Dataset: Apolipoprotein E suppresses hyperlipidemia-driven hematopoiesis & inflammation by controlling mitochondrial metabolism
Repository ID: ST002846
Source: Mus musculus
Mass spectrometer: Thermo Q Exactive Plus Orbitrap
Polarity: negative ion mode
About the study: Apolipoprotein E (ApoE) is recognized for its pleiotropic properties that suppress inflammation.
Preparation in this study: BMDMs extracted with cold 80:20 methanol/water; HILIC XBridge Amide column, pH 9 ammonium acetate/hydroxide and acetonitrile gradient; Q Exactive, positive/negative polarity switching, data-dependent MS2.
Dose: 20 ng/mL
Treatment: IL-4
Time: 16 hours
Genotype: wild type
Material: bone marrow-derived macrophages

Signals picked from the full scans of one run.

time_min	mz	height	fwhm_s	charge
2.52	252.979	1.3e5	86	-
2.52	106.041	1.2e5	226	-
2.52	232.925	1.2e5	198	-
2.52	176.981	6.5e4	184	-
2.52	124.999	6.4e4	133	-
2.52	143.036	6.2e4	49	-
2.52	237.953	5.1e4	92	-
2.54	116.973	8.8e5	87	-
2.54	119.017	8.3e5	42	-
2.54	94.925	2.0e5	159	-
2.54	125.036	5.4e4	178	-
2.57	173.004	8.2e5	126	-
2.57	60.020	5.3e4	29	-
2.57	117.056	5.2e4	175	-
2.60	236.953	3.2e5	126	-
2.63	250.982	3.9e5	86	-
2.66	141.023	1.1e5	184	-
2.69	498.931	1.2e6	9	1
2.72	398.938	1.4e5	9	-
2.72	489.278	7.7e4	14	-
2.72	525.941	6.7e4	9	-
2.72	137.036	6.1e4	175	-
2.72	359.997	5.1e4	9	-
2.72	141.080	4.7e4	34	-
2.75	298.943	3.0e5	9	-
2.75	141.012	1.1e5	72	-
2.75	127.001	8.5e4	147	-
2.75	142.041	7.4e4	186	-
2.75	348.941	5.6e4	9	-
2.78	286.912	2.1e5	130	-
2.78	284.114	2.1e5	12	-
2.78	507.053	1.8e5	10	1
2.78	612.957	9.0e4	9	-
2.80	512.961	6.0e5	9	1
2.80	246.905	1.6e5	10	-
2.80	288.909	9.4e4	128	-
2.80	239.067	9.2e4	15	-
2.80	125.900	8.6e4	10	-
2.80	468.971	7.3e4	9	-
2.80	141.192	7.2e4	20	-
2.80	119.170	5.6e4	20	-
2.80	248.902	5.3e4	7	-
2.83	259.036	1.0e6	8	1
2.83	368.977	6.4e5	8	-
2.83	226.995	3.5e5	14	-
2.83	132.868	2.9e5	172	-
2.83	123.902	2.6e5	148	-
2.83	244.908	1.4e5	12	-
2.83	105.960	9.1e4	12	-
2.86	473.283	5.2e5	10	1
2.86	117.929	3.8e5	27	-
2.86	307.195	2.6e5	8	-
2.86	314.125	2.5e5	18	-
2.86	465.305	2.2e5	8	1
2.86	159.939	1.7e5	12	-
2.86	114.934	1.3e5	48	-
2.86	105.989	1.2e5	12	-
2.86	281.002	1.2e5	125	-
2.86	141.013	1.1e5	37	-
2.86	362.970	1.0e5	8	-
2.86	148.953	9.6e4	10	-
2.86	321.211	8.5e4	7	-
2.86	98.949	7.8e4	8	-
2.86	654.114	6.7e4	8	-
2.86	156.945	6.4e4	57	-
2.86	118.927	6.2e4	173	-
2.86	60.020	5.7e4	15	-
2.86	167.878	5.1e4	170	-
2.86	268.120	4.9e4	8	-
2.89	330.035	1.1e6	10	1
2.89	256.119	1.1e6	12	1
2.89	312.973	9.6e5	10	-
2.89	293.180	8.3e5	7	1
2.89	268.983	6.4e5	8	-
2.89	279.164	4.5e5	8	-
2.89	243.124	2.5e5	10	-
2.89	421.227	2.4e5	10	-
2.89	337.206	2.1e5	8	-
2.89	334.028	1.4e5	8	-
2.89	381.232	1.4e5	7	-
2.89	155.144	1.3e5	13	-
2.89	637.310	8.0e4	15	-
2.89	351.222	7.4e4	12	-
2.89	429.160	6.4e4	7	-
2.89	278.011	6.3e4	15	-
2.89	160.936	6.3e4	7	-
2.89	719.154	4.9e4	7	-
2.92	339.201	7.4e5	8	1
2.92	309.175	5.8e5	10	1
2.92	343.177	2.8e5	7	-
2.92	91.022	2.4e5	7	-
2.92	671.270	2.0e5	8	1
2.92	799.016	1.1e5	7	-
2.92	367.215	9.9e4	32	-
2.92	282.949	8.6e4	7	-
2.92	698.292	7.2e4	7	-
2.92	404.220	6.3e4	7	-
2.92	507.186	6.3e4	7	-
2.92	282.135	6.2e4	10	-
2.92	143.036	6.0e4	22	-
